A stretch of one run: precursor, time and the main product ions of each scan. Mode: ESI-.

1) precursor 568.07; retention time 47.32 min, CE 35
mass/charge	207.05	304.06	347.76	348.79	498.52	499.58	500.83	508.89	520.34	521.67	522.65	548.39	549.04	549.89
Abund	12	20	100	4	5	4	11	6	4	9	4	3	3	4

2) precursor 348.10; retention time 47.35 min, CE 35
mass/charge	207.01	208.07	278.92	281.07	290.96	304.05	305.15
Abund	99	5	5	4	37	100	5

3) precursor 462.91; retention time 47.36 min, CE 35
mass/charge	160.98	162.91	218.81	220.92	394.66	395.57	402.89	403.88	404.82	405.79	415.80	417.90
Abund	4	4	5	4	4	3	3	14	100	16	5	4

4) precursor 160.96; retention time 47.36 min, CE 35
mass/charge	89.07	98.88	101.02	112.94	117.07	124.88	128.92	143.29	160.88
Abund	3	3	4	6	8	67	6	8	100

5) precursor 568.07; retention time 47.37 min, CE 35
mass/charge	206.90	218.80	304.11	322.59	323.59	324.90	345.06	347.84	348.90	432.71	462.81	482.59	483.95	498.34	500.59	508.42	509.08	510.27	511.00	521.62	522.50	524.52
Abund	22	7	21	3	2	3	3	100	7	5	2	3	3	4	16	4	4	2	2	9	3	3

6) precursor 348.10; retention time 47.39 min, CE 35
mass/charge	206.97	208.11	278.92	281.07	290.86	304.03	305.06
Abund	100	3	6	3	37	98	5

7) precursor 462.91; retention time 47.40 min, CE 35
mass/charge	160.98	162.96	219.00	220.97	286.84	394.17	394.96	403.12	404.17	404.83	405.90	415.75
Abund	4	2	6	6	3	2	3	4	17	100	16	4

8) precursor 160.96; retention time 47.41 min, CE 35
mass/charge	96.88	124.84	125.71	142.18	142.96	161.01
Abund	1	34	5	2	2	100

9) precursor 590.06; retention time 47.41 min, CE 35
mass/charge	207.04	304.17	305.15	348.81	370.19	448.86	449.95	452.39	462.72	463.90	481.03	520.85	522.12	522.78	531.86	532.90	542.34	543.04	544.13	545.14	546.40	571.07
Abund	55	75	11	8	9	74	22	8	17	7	6	21	9	100	78	19	17	15	10	9	9	6

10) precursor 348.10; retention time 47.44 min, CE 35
mass/charge	206.98	208.10	278.86	281.06	290.81	304.03	305.09
Abund	100	4	6	4	37	99	7

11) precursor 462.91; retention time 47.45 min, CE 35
mass/charge	160.94	162.91	218.96	220.85	394.68	403.07	404.06	404.83	405.91	415.70
Abund	2	2	8	7	4	2	18	100	14	3

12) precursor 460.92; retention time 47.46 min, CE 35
mass/charge	161.03	207.06	218.82	219.99	392.95	402.78	403.91	413.89	415.15	415.94
Abund	5	2	10	2	8	100	16	4	4	2

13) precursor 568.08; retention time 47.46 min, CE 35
mass/charge	206.94	304.11	322.82	324.88	347.86	348.84	354.83	430.90	432.69	440.85	487.08	499.17	500.50	508.80	509.79	520.88	521.80	544.61
Abund	21	8	5	6	100	5	2	3	3	2	3	4	10	4	4	7	8	2

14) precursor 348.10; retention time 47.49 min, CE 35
mass/charge	206.94	208.10	278.90	281.00	290.84	303.96	304.99
Abund	98	4	5	3	38	100	8

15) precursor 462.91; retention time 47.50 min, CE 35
mass/charge	160.97	219.00	221.05	394.94	402.77	404.03	404.82	405.86	417.87
Abund	3	4	3	3	2	20	100	16	3

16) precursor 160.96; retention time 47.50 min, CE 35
mass/charge	80.96	88.81	97.04	99.27	101.02	125.01	126.16	126.93	133.10	160.98
Abund	2	2	2	5	4	52	2	6	4	100

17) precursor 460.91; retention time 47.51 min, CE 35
mass/charge	161.00	207.03	218.84	304.03	372.21	392.71	402.80	403.92	413.91	414.86
Abund	7	3	13	2	2	7	100	15	6	4

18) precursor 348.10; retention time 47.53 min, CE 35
mass/charge	206.98	208.11	278.86	280.89	290.87	304.05	305.04
Abund	97	5	7	3	39	100	6

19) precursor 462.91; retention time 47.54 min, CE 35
mass/charge	160.88	218.92	220.88	286.90	394.93	402.87	403.84	404.84	405.86	415.87	416.99
Abund	2	6	4	2	2	2	14	100	14	3	2

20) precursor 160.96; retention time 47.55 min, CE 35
mass/charge	59.18	68.88	72.96	85.36	89.09	92.68	114.84	116.81	117.96	124.87	131.37	132.86	145.01	160.93
Abund	1	2	1	3	1	2	2	1	2	47	2	1	3	100

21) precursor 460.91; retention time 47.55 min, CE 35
mass/charge	161.01	206.96	218.92	304.01	392.98	402.78	403.90	413.77	415.67	416.48
Abund	3	4	12	4	6	100	16	4	6	2

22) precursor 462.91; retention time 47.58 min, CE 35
mass/charge	161.02	218.92	220.96	394.76	402.70	403.85	404.80	405.83	416.84
Abund	3	4	4	3	3	15	100	23	3

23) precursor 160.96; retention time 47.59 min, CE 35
mass/charge	72.93	112.91	114.98	125.02	125.95	126.79	142.96	160.93
Abund	1	3	2	58	4	2	5	100

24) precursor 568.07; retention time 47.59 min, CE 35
mass/charge	207.05	215.16	218.73	258.03	304.10	322.91	324.98	347.83	348.81	350.19	366.33	416.36	432.75	484.92	498.68	500.66	508.35	510.75	521.87	522.88	548.02	549.14
Abund	25	3	5	2	19	5	2	100	5	2	3	2	9	2	8	16	3	6	9	6	3	3

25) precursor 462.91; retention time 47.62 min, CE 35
mass/charge	218.94	220.93	394.06	394.89	402.84	403.77	404.74	405.77	415.83
Abund	6	6	2	4	3	14	100	18	4

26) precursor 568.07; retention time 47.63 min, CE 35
mass/charge	207.03	304.04	322.79	347.77	348.78	498.88	500.80	508.77	509.94	510.78	520.63	521.87	522.78	548.95
Abund	23	20	3	100	8	6	13	4	2	3	6	9	3	3

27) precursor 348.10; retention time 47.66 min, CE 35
mass/charge	206.99	208.10	278.85	281.03	290.81	304.04	304.98
Abund	99	3	5	4	36	100	7

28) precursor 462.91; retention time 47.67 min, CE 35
mass/charge	161.00	162.92	218.88	220.97	394.77	402.83	404.06	404.84	405.94	416.03	417.13
Abund	3	3	8	6	5	10	17	100	16	4	3

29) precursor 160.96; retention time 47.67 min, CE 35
mass/charge	116.39	125.00	126.13	129.06	160.89
Abund	8	45	6	5	100

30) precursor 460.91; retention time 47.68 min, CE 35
mass/charge	160.96	207.08	218.93	392.80	402.78	403.86	413.78	414.86	415.87
Abund	3	2	10	9	100	13	6	3	3

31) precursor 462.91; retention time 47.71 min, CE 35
mass/charge	161.04	162.91	219.00	220.93	394.09	394.96	395.78	403.09	404.17	404.88	405.87	415.88	417.94
Abund	4	4	7	4	3	3	2	4	28	100	19	4	2

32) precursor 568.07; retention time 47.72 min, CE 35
mass/charge	206.94	218.81	303.95	324.83	347.81	348.93	432.92	498.47	499.53	500.68	508.98	512.11	521.61	523.09
Abund	18	3	13	4	100	4	3	6	7	10	3	2	4	5

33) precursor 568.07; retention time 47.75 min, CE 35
mass/charge	207.02	304.11	323.05	324.90	347.82	366.09	394.23	430.48	432.42	498.84	499.77	500.79	506.30	508.86	511.01	520.48	521.47	522.20	522.98	524.11	544.67	548.74
Abund	17	15	5	3	100	3	3	2	6	5	5	8	2	2	3	3	5	3	3	2	2	4

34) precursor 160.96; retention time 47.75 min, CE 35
mass/charge	58.76	72.78	80.98	115.95	117.58	120.99	124.99	126.08	130.97	132.86	160.98
Abund	2	4	4	2	3	1	38	5	3	3	100

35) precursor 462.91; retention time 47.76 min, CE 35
mass/charge	163.00	218.93	220.96	394.00	394.97	402.80	404.00	404.83	405.92	416.13
Abund	2	4	5	3	6	2	16	100	14	4

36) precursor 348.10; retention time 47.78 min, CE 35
mass/charge	206.96	208.07	278.99	281.00	290.86	304.02	305.08
Abund	100	4	5	4	36	100	8

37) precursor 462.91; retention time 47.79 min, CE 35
mass/charge	218.88	220.95	394.82	402.74	403.93	404.80	405.92	415.84	417.12
Abund	5	5	5	3	19	100	17	4	3

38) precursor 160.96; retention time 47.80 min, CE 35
mass/charge	62.11	92.75	100.58	117.10	124.97	125.84	130.02	140.99	143.18	160.96
Abund	2	5	3	3	45	2	2	8	3	100

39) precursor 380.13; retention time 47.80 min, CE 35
mass/charge	242.93	265.15	266.13	302.07	303.10	306.16	310.79	320.92	322.93	334.94	345.96
Abund	3	41	3	100	19	3	4	3	2	3	4

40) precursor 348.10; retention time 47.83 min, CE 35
mass/charge	207.02	208.11	278.85	281.01	290.86	304.04	304.97
Abund	81	4	7	4	35	100	8

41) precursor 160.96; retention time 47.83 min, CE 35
mass/charge	73.11	80.90	86.09	97.13	114.03	115.79	124.87	126.81	132.97	160.91
Abund	5	3	3	3	8	3	55	5	11	100

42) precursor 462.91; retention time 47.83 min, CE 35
mass/charge	160.98	162.95	218.86	220.92	286.94	394.81	404.02	404.82	405.78	415.86	416.98
Abund	3	3	6	7	2	7	23	100	16	4	3

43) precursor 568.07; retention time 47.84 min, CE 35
mass/charge	207.06	286.96	304.08	320.64	322.85	324.90	347.91	349.05	365.01	366.32	416.72	432.76	498.77	499.76	500.72	508.96	510.86	520.89	521.94	522.98
Abund	27	3	17	2	3	3	100	2	2	2	3	10	10	2	10	2	7	4	14	3

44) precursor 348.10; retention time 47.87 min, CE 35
mass/charge	206.95	208.03	278.99	281.02	290.87	304.06	305.18
Abund	100	4	5	5	41	100	6

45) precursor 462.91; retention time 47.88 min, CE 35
mass/charge	160.91	162.97	218.92	220.96	393.78	394.84	402.93	404.03	404.84	405.79
Abund	3	3	6	6	2	3	3	15	100	17

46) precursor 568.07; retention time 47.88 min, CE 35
mass/charge	207.04	304.07	322.90	324.78	345.07	347.80	348.93	430.92	432.70	482.91	498.61	499.75	500.67	510.77	520.66	521.92	524.79	548.21
Abund	21	19	4	3	4	100	3	3	5	3	4	2	9	4	5	6	2	4

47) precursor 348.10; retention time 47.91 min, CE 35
mass/charge	206.98	207.98	278.80	280.98	290.83	303.96	304.99
Abund	100	4	6	3	40	97	5

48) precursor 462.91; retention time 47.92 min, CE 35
mass/charge	160.88	162.95	218.83	220.97	394.86	402.84	403.98	404.77	405.86	415.81	416.81
Abund	3	3	8	6	4	4	18	100	19	4	2

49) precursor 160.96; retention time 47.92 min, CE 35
mass/charge	72.88	84.93	113.00	117.88	124.94	126.10	131.10	142.43	160.91
Abund	1	1	5	2	33	2	13	4	100

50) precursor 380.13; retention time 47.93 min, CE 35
mass/charge	242.76	264.96	266.05	302.03	303.14	310.76	320.79	346.08
Abund	2	32	5	100	14	4	3	3

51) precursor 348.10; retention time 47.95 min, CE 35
mass/charge	206.97	207.95	278.88	280.89	290.83	303.98	305.12
Abund	100	4	6	4	38	98	7

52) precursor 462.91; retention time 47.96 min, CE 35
mass/charge	160.77	218.91	220.99	394.77	395.71	403.99	404.83	405.93	416.01
Abund	3	7	7	3	2	15	100	14	2

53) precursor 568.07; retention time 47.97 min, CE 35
mass/charge	207.07	218.85	304.04	322.84	324.88	347.80	348.62	366.13	416.84	432.91	483.90	484.72	498.70	500.59	504.08	506.79	508.75	510.80	520.56	521.63	548.90
Abund	17	3	14	4	4	100	4	2	4	3	3	3	7	20	2	5	3	4	5	10	2

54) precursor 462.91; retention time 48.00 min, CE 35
mass/charge	161.11	219.06	220.87	393.97	394.83	404.03	404.86	405.79	415.62	416.90
Abund	3	4	7	3	5	14	100	17	3	3

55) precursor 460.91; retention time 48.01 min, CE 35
mass/charge	160.97	207.02	218.94	304.02	391.99	392.86	402.81	403.93	413.93	415.86
Abund	4	3	8	3	3	8	100	14	4	5

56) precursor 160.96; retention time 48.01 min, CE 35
mass/charge	73.11	83.91	88.78	102.81	115.02	116.11	117.03	125.00	125.97	127.01	130.98	141.03	160.97
Abund	6	2	2	2	1	3	2	67	8	4	13	2	100

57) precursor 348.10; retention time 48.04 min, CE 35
mass/charge	206.99	208.08	278.93	280.99	290.85	304.01	305.09
Abund	100	4	6	3	37	99	6

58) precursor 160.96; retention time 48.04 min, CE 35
mass/charge	72.66	74.23	85.21	88.95	99.10	100.88	102.85	124.90	125.92	127.11	130.98	132.88	160.92
Abund	1	2	2	2	2	2	2	47	3	2	6	4	100

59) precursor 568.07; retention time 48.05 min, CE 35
mass/charge	206.97	218.90	304.17	322.80	324.78	347.84	348.92	366.30	430.86	432.80	470.04	498.10	498.86	499.91	500.79	508.08	510.97	520.82	521.77	522.40	524.94	548.77
Abund	24	4	16	6	5	100	8	2	2	2	2	4	9	7	10	3	4	6	8	4	3	5

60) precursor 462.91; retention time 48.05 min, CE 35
mass/charge	160.94	218.98	220.98	394.83	402.99	403.85	404.87	405.81	415.98
Abund	3	6	5	5	4	12	100	14	2

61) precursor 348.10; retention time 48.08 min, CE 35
mass/charge	206.94	207.97	278.80	281.04	290.92	303.96	305.08
Abund	100	3	6	3	38	96	7

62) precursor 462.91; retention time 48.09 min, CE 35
mass/charge	218.92	221.00	394.89	402.76	403.83	404.81	405.83	415.88	417.92
Abund	6	5	4	3	12	100	17	4	2

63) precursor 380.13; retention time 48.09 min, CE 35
mass/charge	242.86	265.01	266.05	302.08	303.16	306.13	310.67	322.94	335.00	335.88	346.05
Abund	4	43	8	100	20	4	6	2	2	2	3
